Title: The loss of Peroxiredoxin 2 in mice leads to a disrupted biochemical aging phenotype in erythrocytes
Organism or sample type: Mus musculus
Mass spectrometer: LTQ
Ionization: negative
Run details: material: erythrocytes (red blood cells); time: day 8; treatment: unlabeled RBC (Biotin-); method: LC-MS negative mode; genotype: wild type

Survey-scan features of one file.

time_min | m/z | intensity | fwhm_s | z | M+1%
4.51 | 523.8 | 1.2e3 | 3 | - | -
4.51 | 453.4 | 1.1e3 | 7 | - | -
4.51 | 252.5 | 1.0e3 | 9 | - | -
4.51 | 581.1 | 9.4e2 | 4 | - | -
4.52 | 367.6 | 1.9e3 | 4 | - | -
4.52 | 249.2 | 1.9e3 | 7 | - | -
4.52 | 478.2 | 1.5e3 | 4 | - | -
4.52 | 424.6 | 1.1e3 | 5 | - | -
4.52 | 363.4 | 1.0e3 | 3 | - | -
4.52 | 293.1 | 3.8e3 | 3 | - | -
4.52 | 460.6 | 1.9e3 | 8 | - | -
4.52 | 326.7 | 1.8e3 | 4 | - | -
4.52 | 396.6 | 1.3e3 | 7 | - | -
4.52 | 528.4 | 1.2e3 | 7 | - | -
4.52 | 446.6 | 1.1e3 | 5 | - | -
4.52 | 476.7 | 1.0e3 | 5 | - | -
4.53 | 418.8 | 3.1e3 | 8 | - | -
4.53 | 417.6 | 2.4e3 | 3 | - | -
4.53 | 303.5 | 1.9e3 | 9 | - | -
4.53 | 528.1 | 1.9e3 | 7 | - | -
4.53 | 394.1 | 1.3e3 | 5 | - | -
4.53 | 344.2 | 1.2e3 | 11 | - | -
4.53 | 383.5 | 1.0e3 | 5 | - | -
4.53 | 609.0 | 1.0e3 | 2 | - | -
4.54 | 457.2 | 9.3e3 | 2 | 1 | 25
4.54 | 343.2 | 1.8e3 | 3 | - | -
4.54 | 332.5 | 1.8e3 | 8 | - | -
4.54 | 363.8 | 1.4e3 | 6 | - | -
4.54 | 525.1 | 1.4e3 | 4 | - | -
4.54 | 607.9 | 1.2e3 | 3 | - | -
4.54 | 428.5 | 1.2e3 | 8 | - | -
4.54 | 258.4 | 1.1e3 | 3 | - | -
4.55 | 524.4 | 2.6e3 | 5 | - | -
4.55 | 372.8 | 2.1e3 | 13 | - | -
4.55 | 434.4 | 1.6e3 | 11 | - | -
4.55 | 501.6 | 1.5e3 | 4 | - | -
4.55 | 266.6 | 1.2e3 | 4 | - | -
4.55 | 302.4 | 1.1e3 | 8 | - | -
4.55 | 358.9 | 1.0e3 | 3 | - | -
4.56 | 329.4 | 2.7e3 | 5 | - | -
4.56 | 341.1 | 2.6e3 | 2 | - | -
4.56 | 546.3 | 2.3e3 | 5 | - | -
4.56 | 484.8 | 1.7e3 | 6 | - | -
4.56 | 395.0 | 1.4e3 | 4 | - | -
4.56 | 391.2 | 1.3e3 | 6 | - | -
4.56 | 415.6 | 1.3e3 | 4 | - | -
4.56 | 530.9 | 1.1e3 | 2 | - | -
4.56 | 481.7 | 1.0e3 | 2 | - | -
4.56 | 393.5 | 1.0e3 | 6 | - | -
4.56 | 508.9 | 9.9e2 | 3 | - | -
4.56 | 221.2 | 2.1e3 | 4 | - | -
4.56 | 408.4 | 1.8e3 | 2 | - | -
4.56 | 439.5 | 1.3e3 | 6 | - | -
4.56 | 449.5 | 1.3e3 | 6 | - | -
4.56 | 688.2 | 1.2e3 | 2 | - | -
4.56 | 471.5 | 1.2e3 | 6 | - | -
4.56 | 371.8 | 1.2e3 | 2 | - | -
4.56 | 406.5 | 1.1e3 | 5 | - | -
4.56 | 514.7 | 1.1e3 | 6 | - | -
4.56 | 673.3 | 1.1e3 | 3 | - | -
4.57 | 174.3 | 1.0e4 | 2 | - | -
4.57 | 578.0 | 3.3e3 | 6 | 1 | 45
4.57 | 330.5 | 2.7e3 | 4 | - | -
4.57 | 327.2 | 1.9e3 | 18 | - | -
4.57 | 268.2 | 1.6e3 | 6 | - | -
4.57 | 350.6 | 1.6e3 | 11 | - | -
4.57 | 459.2 | 1.5e3 | 3 | - | -
4.57 | 436.7 | 1.4e3 | 7 | - | -
4.57 | 468.4 | 1.4e3 | 8 | - | -
4.57 | 302.7 | 1.2e3 | 4 | - | -
4.57 | 368.6 | 1.1e3 | 3 | - | -
4.57 | 343.9 | 1.1e3 | 5 | - | -
4.57 | 335.6 | 9.9e2 | 3 | - | -
4.57 | 575.4 | 9.7e2 | 7 | - | -
4.57 | 523.2 | 9.4e2 | 5 | - | -
4.58 | 396.1 | 1.7e3 | 8 | - | -
4.58 | 510.9 | 1.1e3 | 4 | - | -
4.58 | 704.8 | 1.0e3 | 1 | - | -
4.58 | 479.7 | 1.0e3 | 5 | - | -
4.59 | 264.5 | 1.8e3 | 4 | - | -
4.59 | 384.7 | 1.5e3 | 5 | - | -
4.59 | 300.4 | 1.4e3 | 10 | - | -
4.59 | 416.5 | 1.4e3 | 9 | - | -
4.59 | 527.9 | 1.4e3 | 4 | - | -
4.59 | 410.6 | 1.3e3 | 3 | - | -
4.59 | 590.4 | 1.3e3 | 5 | - | -
4.59 | 351.3 | 1.1e3 | 2 | - | -
4.59 | 687.7 | 1.1e3 | 8 | - | -
4.59 | 388.2 | 1.0e3 | 7 | - | -
4.59 | 670.1 | 9.7e2 | 6 | - | -
4.59 | 510.4 | 9.5e2 | 5 | - | -
4.59 | 311.2 | 4.7e3 | 3 | - | -
4.59 | 239.1 | 3.1e3 | 5 | - | -
4.59 | 357.5 | 1.1e3 | 4 | - | -
4.59 | 427.6 | 9.9e2 | 8 | - | -
4.60 | 314.5 | 2.1e3 | 9 | - | -
4.60 | 476.4 | 2.1e3 | 3 | - | -
4.60 | 417.1 | 2.0e3 | 5 | - | -
4.60 | 345.6 | 1.8e3 | 5 | - | -
4.60 | 367.6 | 1.7e3 | 4 | - | -
4.60 | 326.3 | 1.5e3 | 9 | - | -
4.60 | 308.6 | 1.4e3 | 6 | - | -
4.60 | 412.8 | 1.1e3 | 13 | - | -
4.61 | 673.2 | 2.7e3 | 2 | - | -
4.61 | 364.3 | 1.9e3 | 6 | - | -
4.61 | 259.1 | 1.7e3 | 6 | - | -
4.61 | 266.1 | 1.6e3 | 2 | - | -
4.61 | 424.7 | 1.2e3 | 3 | - | -
4.61 | 407.8 | 1.2e3 | 3 | - | -
4.61 | 470.6 | 1.1e3 | 3 | - | -
4.62 | 316.7 | 4.1e3 | 7 | - | -
4.62 | 262.2 | 2.4e3 | 2 | - | -
4.62 | 540.1 | 2.1e3 | 4 | - | -
4.62 | 387.5 | 1.5e3 | 8 | - | -
4.62 | 305.1 | 1.3e3 | 4 | - | -
4.62 | 325.1 | 1.3e3 | 9 | - | -
4.62 | 272.5 | 2.6e3 | 5 | - | -
4.62 | 343.5 | 2.3e3 | 6 | - | -
4.62 | 350.2 | 1.6e3 | 5 | - | -
4.62 | 263.2 | 1.4e3 | 2 | - | -
4.62 | 506.9 | 1.3e3 | 2 | - | -
4.62 | 480.6 | 1.2e3 | 6 | - | -
4.62 | 366.2 | 1.1e3 | 6 | - | -
4.62 | 541.5 | 9.6e2 | 5 | - | -
4.63 | 456.6 | 1.8e3 | 1 | - | -
4.63 | 308.9 | 1.7e3 | 5 | - | -
4.63 | 343.1 | 1.6e3 | 3 | - | -
4.63 | 474.6 | 1.5e3 | 8 | - | -
4.63 | 240.2 | 1.4e3 | 4 | - | -
4.63 | 489.5 | 1.4e3 | 4 | - | -
4.63 | 378.8 | 1.3e3 | 9 | - | -
4.63 | 399.4 | 1.3e3 | 6 | - | -
4.63 | 490.7 | 1.2e3 | 8 | - | -
4.63 | 369.2 | 1.0e3 | 6 | - | -
4.64 | 328.5 | 2.2e3 | 2 | - | -
4.64 | 376.3 | 1.6e3 | 5 | - | -
4.64 | 345.1 | 1.4e3 | 3 | - | -
4.64 | 508.3 | 1.1e3 | 8 | - | -
4.65 | 405.3 | 5.0e3 | 2 | - | -
4.65 | 858.9 | 2.3e3 | 3 | - | -
4.65 | 414.5 | 1.3e3 | 7 | - | -
4.65 | 483.1 | 1.3e3 | 5 | - | -
4.65 | 672.2 | 1.3e3 | 3 | - | -
4.65 | 559.0 | 1.2e3 | 4 | - | -
4.65 | 635.7 | 1.1e3 | 2 | - | -
4.65 | 582.7 | 9.9e2 | 5 | - | -
4.65 | 421.8 | 9.7e2 | 4 | - | -
4.65 | 376.9 | 7.4e3 | 2 | - | -
4.65 | 329.4 | 4.0e3 | 5 | - | -
4.65 | 460.9 | 2.2e3 | 5 | 1 | 41
4.65 | 339.2 | 2.1e3 | 3 | - | -
4.65 | 672.8 | 1.8e3 | 4 | - | -
4.65 | 347.2 | 1.7e3 | 2 | - | -
4.65 | 587.8 | 1.7e3 | 1 | - | -
4.65 | 543.3 | 1.6e3 | 3 | - | -
4.65 | 420.8 | 1.4e3 | 2 | - | -
4.65 | 628.2 | 1.3e3 | 7 | - | -
4.65 | 397.6 | 1.3e3 | 2 | - | -
4.65 | 338.2 | 1.3e3 | 2 | - | -
4.65 | 572.0 | 1.2e3 | 7 | - | -
4.65 | 500.4 | 1.2e3 | 12 | - | -
4.65 | 588.8 | 1.2e3 | 4 | - | -
4.65 | 512.6 | 1.1e3 | 8 | - | -
4.66 | 328.9 | 5.7e3 | 2 | - | -
4.66 | 312.4 | 3.8e3 | 4 | - | -
4.66 | 566.4 | 1.7e3 | 4 | - | -
4.66 | 398.5 | 1.6e3 | 2 | - | -
4.66 | 381.4 | 1.3e3 | 8 | - | -
4.66 | 325.5 | 1.2e3 | 3 | - | -
4.66 | 268.3 | 1.2e3 | 3 | - | -
4.66 | 504.7 | 1.2e3 | 8 | - | -
4.66 | 287.5 | 1.2e3 | 4 | - | -
4.66 | 236.2 | 1.1e3 | 5 | - | -
4.66 | 609.1 | 1.0e3 | 8 | - | -
4.66 | 626.6 | 9.4e2 | 3 | - | -
4.67 | 266.4 | 6.9e3 | 3 | - | -
4.67 | 106.0 | 6.1e3 | 5 | - | -
4.67 | 265.3 | 3.2e3 | 4 | - | -
4.67 | 417.6 | 1.9e3 | 6 | - | -
4.67 | 396.0 | 1.5e3 | 5 | - | -
4.67 | 386.6 | 1.4e3 | 5 | - | -
4.67 | 394.6 | 1.3e3 | 6 | - | -
4.67 | 354.6 | 1.2e3 | 7 | - | -
4.67 | 336.6 | 1.2e3 | 5 | - | -
4.67 | 442.7 | 1.1e3 | 10 | - | -
4.67 | 390.0 | 1.1e3 | 3 | - | -
4.67 | 409.4 | 1.0e3 | 9 | - | -
4.67 | 583.5 | 9.3e2 | 5 | - | -
4.68 | 373.4 | 1.9e3 | 2 | - | -
4.68 | 335.5 | 1.4e3 | 2 | - | -
4.68 | 353.4 | 1.3e3 | 4 | - | -
4.68 | 388.8 | 1.2e3 | 3 | - | -
4.68 | 446.7 | 9.8e2 | 2 | - | -
4.68 | 482.7 | 9.6e2 | 4 | - | -
4.68 | 613.1 | 9.5e2 | 9 | - | -
4.68 | 330.9 | 2.8e3 | 8 | - | -
4.68 | 235.1 | 1.9e3 | 5 | - | -
4.68 | 406.9 | 1.4e3 | 2 | - | -
4.68 | 286.4 | 1.4e3 | 4 | - | -
4.68 | 396.9 | 1.3e3 | 5 | - | -
4.68 | 650.6 | 1.2e3 | 4 | - | -
4.68 | 204.0 | 1.1e3 | 5 | - | -
4.68 | 371.8 | 1.1e3 | 4 | - | -
4.68 | 479.5 | 1.0e3 | 7 | - | -
4.68 | 453.1 | 9.9e2 | 7 | - | -
4.68 | 357.8 | 9.4e2 | 4 | - | -
4.69 | 288.9 | 5.7e3 | 2 | 1 | 17
4.69 | 303.0 | 1.7e3 | 3 | - | -
4.69 | 460.5 | 1.7e3 | 3 | - | -
4.69 | 250.2 | 1.6e3 | 8 | - | -
4.69 | 457.1 | 1.3e3 | 3 | - | -
4.69 | 379.0 | 1.3e3 | 6 | - | -
4.69 | 560.3 | 1.2e3 | 8 | - | -
4.69 | 543.5 | 1.2e3 | 3 | - | -
4.69 | 493.3 | 1.2e3 | 4 | - | -
4.69 | 734.0 | 1.1e3 | 3 | - | -
4.69 | 430.0 | 1.1e3 | 4 | - | -
4.69 | 351.3 | 1.1e3 | 10 | - | -
4.69 | 404.4 | 1.0e3 | 1 | - | -
4.69 | 522.2 | 1.0e3 | 3 | - | -
4.69 | 410.0 | 9.5e2 | 3 | - | -
4.69 | 492.6 | 9.3e2 | 2 | - | -
4.70 | 312.6 | 4.7e3 | 6 | - | -
4.70 | 413.3 | 1.7e3 | 4 | - | -
4.70 | 441.7 | 1.7e3 | 3 | - | -
4.70 | 421.3 | 1.2e3 | 4 | - | -
4.71 | 309.3 | 1.7e3 | 5 | - | -
4.71 | 609.6 | 1.2e3 | 4 | - | -
4.71 | 593.0 | 1.0e3 | 8 | - | -
4.71 | 468.6 | 9.7e2 | 3 | - | -
4.71 | 524.1 | 1.1e4 | 2 | 1 | 30
4.71 | 330.6 | 3.8e3 | 9 | - | -
4.71 | 325.0 | 1.9e3 | 4 | - | -
4.71 | 301.1 | 1.8e3 | 5 | - | -
4.71 | 503.9 | 1.7e3 | 3 | - | -
4.71 | 501.4 | 1.5e3 | 10 | - | -
4.71 | 449.0 | 1.4e3 | 4 | - | -
4.71 | 523.4 | 1.3e3 | 2 | - | -
4.71 | 224.1 | 1.2e3 | 15 | - | -
4.71 | 466.2 | 9.5e2 | 4 | - | -
4.72 | 436.7 | 3.1e3 | 2 | 1 | 44
4.72 | 440.0 | 2.4e3 | 2 | - | -
4.72 | 542.3 | 1.8e3 | 6 | - | -
4.72 | 504.2 | 1.8e3 | 2 | - | -
4.72 | 419.4 | 1.1e3 | 3 | - | -
4.72 | 564.7 | 1.1e3 | 4 | - | -
4.72 | 448.2 | 9.5e2 | 10 | - | -
4.73 | 458.4 | 1.5e3 | 7 | - | -
4.73 | 382.5 | 1.1e3 | 6 | - | -
4.73 | 302.4 | 1.1e3 | 3 | - | -
4.73 | 323.4 | 1.0e3 | 5 | - | -
4.74 | 386.0 | 1.1e3 | 8 | - | -
4.74 | 485.7 | 1.1e3 | 2 | - | -
4.74 | 156.2 | 1.7e3 | 10 | - | -
4.74 | 454.3 | 1.4e3 | 5 | - | -
4.74 | 386.8 | 1.4e3 | 5 | - | -
4.74 | 395.5 | 1.3e3 | 6 | - | -
4.74 | 458.8 | 1.2e3 | 5 | - | -
4.74 | 349.1 | 1.1e3 | 4 | - | -
4.74 | 471.5 | 1.0e3 | 3 | - | -
4.74 | 378.3 | 9.6e2 | 5 | - | -
4.75 | 228.3 | 4.1e3 | 5 | - | -
4.75 | 592.0 | 3.0e3 | 5 | - | -
4.75 | 473.4 | 1.7e3 | 4 | - | -
4.75 | 400.3 | 1.3e3 | 5 | - | -
4.75 | 540.0 | 1.1e3 | 2 | - | -
4.75 | 512.2 | 1.0e3 | 5 | - | -
4.75 | 290.3 | 9.4e2 | 5 | - | -
4.76 | 371.1 | 1.6e3 | 9 | - | -
4.76 | 423.8 | 1.3e3 | 3 | - | -
4.76 | 408.8 | 1.3e3 | 2 | - | -
4.76 | 559.7 | 1.1e3 | 5 | - | -
4.76 | 538.2 | 1.0e3 | 3 | - | -
4.76 | 449.8 | 1.0e3 | 4 | - | -
4.76 | 644.7 | 9.7e2 | 7 | 1 | 56
4.77 | 416.6 | 1.8e3 | 10 | - | -
4.77 | 428.9 | 1.5e3 | 5 | - | -
4.77 | 350.8 | 1.4e3 | 10 | - | -
4.77 | 469.0 | 1.3e3 | 3 | - | -
4.77 | 413.0 | 1.1e3 | 5 | - | -
4.77 | 516.3 | 1.1e3 | 5 | - | -
4.77 | 266.4 | 4.2e3 | 3 | - | -
4.77 | 404.3 | 1.5e3 | 8 | - | -
4.77 | 346.3 | 1.4e3 | 4 | - | -
4.77 | 408.1 | 1.4e3 | 8 | - | -
4.77 | 804.2 | 1.2e3 | 2 | - | -
4.77 | 434.9 | 1.1e3 | 1 | - | -
4.77 | 511.5 | 1.0e3 | 7 | - | -
4.78 | 417.9 | 3.1e3 | 3 | - | -
4.78 | 310.3 | 1.9e3 | 3 | - | -
4.78 | 342.9 | 1.8e3 | 4 | - | -
4.78 | 373.3 | 1.7e3 | 2 | - | -
4.78 | 365.3 | 1.5e3 | 9 | - | -
4.78 | 371.9 | 1.3e3 | 5 | - | -
4.78 | 553.5 | 1.3e3 | 3 | - | -
4.78 | 560.6 | 1.2e3 | 11 | - | -
4.78 | 467.8 | 1.1e3 | 8 | - | -
4.78 | 540.6 | 9.8e2 | 7 | - | -
4.78 | 385.3 | 9.8e2 | 12 | - | -
4.79 | 389.1 | 1.1e3 | 4 | - | -
4.79 | 369.6 | 1.1e3 | 8 | - | -
4.79 | 238.1 | 1.0e3 | 4 | - | -
4.79 | 402.8 | 1.0e3 | 5 | - | -
4.79 | 539.8 | 1.0e3 | 8 | - | -
4.79 | 462.9 | 9.3e2 | 5 | - | -
4.80 | 414.6 | 1.4e3 | 3 | - | -
4.80 | 455.8 | 1.3e3 | 5 | - | -
4.80 | 484.1 | 1.1e3 | 4 | - | -
4.80 | 487.1 | 9.3e2 | 3 | - | -
4.80 | 413.4 | 1.7e3 | 7 | - | -
4.80 | 376.7 | 1.6e3 | 5 | - | -
4.80 | 506.9 | 1.6e3 | 5 | - | -
4.80 | 288.6 | 1.4e3 | 5 | - | -
4.80 | 458.8 | 1.2e3 | 2 | - | -
4.80 | 343.8 | 1.0e3 | 3 | - | -
4.80 | 411.7 | 9.9e2 | 4 | - | -
4.81 | 524.5 | 2.6e3 | 7 | - | -
4.81 | 441.2 | 2.0e3 | 5 | - | -
4.81 | 335.9 | 1.4e3 | 6 | - | -
4.81 | 430.6 | 1.3e3 | 4 | - | -
4.81 | 431.8 | 1.2e3 | 4 | - | -
4.81 | 397.5 | 1.2e3 | 4 | - | -
4.81 | 383.1 | 9.7e2 | 3 | - | -
4.82 | 440.5 | 5.8e3 | 15 | - | -
4.82 | 443.6 | 3.3e3 | 2 | 1 | 35
4.82 | 441.6 | 3.0e3 | 3 | - | -
4.82 | 344.8 | 2.1e3 | 5 | - | -
4.82 | 442.5 | 1.6e3 | 3 | - | -
4.82 | 303.4 | 1.6e3 | 14 | - | -
4.82 | 420.6 | 1.2e3 | 7 | - | -
4.82 | 438.9 | 1.2e3 | 2 | - | -
4.82 | 405.7 | 1.1e3 | 3 | - | -
4.83 | 380.0 | 5.1e3 | 3 | - | -
4.83 | 418.5 | 4.3e3 | 4 | - | -
4.83 | 612.6 | 1.4e3 | 5 | - | -
4.83 | 434.3 | 1.4e3 | 8 | - | -
4.83 | 445.9 | 1.3e3 | 2 | - | -
4.83 | 383.9 | 1.1e3 | 4 | - | -
4.83 | 477.6 | 1.1e3 | 4 | - | -
4.83 | 556.6 | 9.9e2 | 4 | - | -
4.83 | 276.2 | 9.8e2 | 10 | - | -
4.84 | 268.5 | 3.6e3 | 5 | - | -
4.84 | 456.5 | 2.1e3 | 3 | - | -
4.84 | 387.2 | 1.6e3 | 5 | - | -
4.84 | 586.3 | 1.5e3 | 4 | - | -
4.84 | 671.1 | 1.3e3 | 3 | - | -
4.84 | 356.1 | 1.2e3 | 7 | - | -
4.84 | 435.8 | 1.1e3 | 6 | - | -
4.84 | 354.9 | 1.1e3 | 7 | - | -
4.84 | 622.4 | 1.0e3 | 3 | - | -
4.84 | 406.5 | 1.0e3 | 10 | - | -
4.84 | 449.3 | 1.0e3 | 5 | - | -
4.84 | 274.2 | 9.5e2 | 10 | - | -
4.84 | 298.4 | 2.6e3 | 3 | - | -
4.84 | 372.8 | 2.6e3 | 12 | - | -
4.84 | 467.1 | 2.1e3 | 1 | - | -
4.84 | 450.4 | 1.6e3 | 3 | - | -
4.84 | 439.8 | 1.6e3 | 8 | - | -
4.84 | 395.1 | 1.5e3 | 6 | - | -
4.84 | 473.8 | 1.5e3 | 4 | - | -
4.84 | 234.2 | 1.4e3 | 5 | - | -
4.84 | 454.6 | 1.3e3 | 7 | - | -
4.84 | 347.7 | 1.2e3 | 5 | - | -
4.84 | 494.0 | 1.0e3 | 6 | - | -
4.84 | 351.8 | 9.7e2 | 3 | - | -
4.85 | 266.4 | 5.1e3 | 2 | - | -
4.85 | 250.1 | 1.9e3 | 3 | - | -
4.85 | 482.3 | 1.4e3 | 20 | - | -
4.85 | 304.0 | 1.1e3 | 10 | - | -
4.85 | 500.1 | 9.4e2 | 5 | - | -
4.86 | 398.7 | 2.3e3 | 8 | - | -
4.86 | 264.3 | 2.1e3 | 20 | - | -
4.86 | 327.6 | 1.7e3 | 7 | - | -
4.86 | 641.1 | 1.1e3 | 3 | - | -
4.87 | 238.2 | 3.7e3 | 2 | - | -
4.87 | 340.6 | 2.1e3 | 5 | - | -
4.87 | 265.3 | 2.0e3 | 3 | - | -
4.87 | 498.4 | 1.7e3 | 4 | - | -
4.87 | 353.3 | 1.6e3 | 2 | - | -
4.87 | 397.0 | 1.4e3 | 5 | - | -
4.87 | 338.4 | 1.3e3 | 4 | - | -
4.87 | 303.1 | 1.3e3 | 7 | - | -
4.87 | 438.5 | 1.2e3 | 4 | - | -
4.87 | 485.6 | 1.2e3 | 6 | - | -
4.87 | 461.6 | 1.1e3 | 4 | - | -
4.87 | 523.1 | 1.1e3 | 4 | - | -
4.87 | 337.2 | 1.0e3 | 7 | - | -
4.87 | 349.0 | 9.3e2 | 4 | - | -
4.87 | 520.5 | 9.3e2 | 8 | - | -
4.87 | 345.5 | 1.1e4 | 3 | 1 | 23
4.87 | 344.5 | 8.3e3 | 3 | - | -
4.87 | 334.6 | 7.0e3 | 28 | - | -
4.87 | 343.5 | 5.1e3 | 2 | - | -
4.87 | 342.4 | 3.6e3 | 2 | - | -
4.87 | 341.4 | 2.2e3 | 4 | - | -
4.87 | 339.3 | 2.1e3 | 4 | - | -
4.87 | 572.3 | 1.6e3 | 2 | 1 | 23
4.87 | 259.1 | 1.4e3 | 8 | - | -
4.87 | 415.5 | 1.4e3 | 9 | - | -
4.87 | 504.6 | 1.3e3 | 6 | - | -
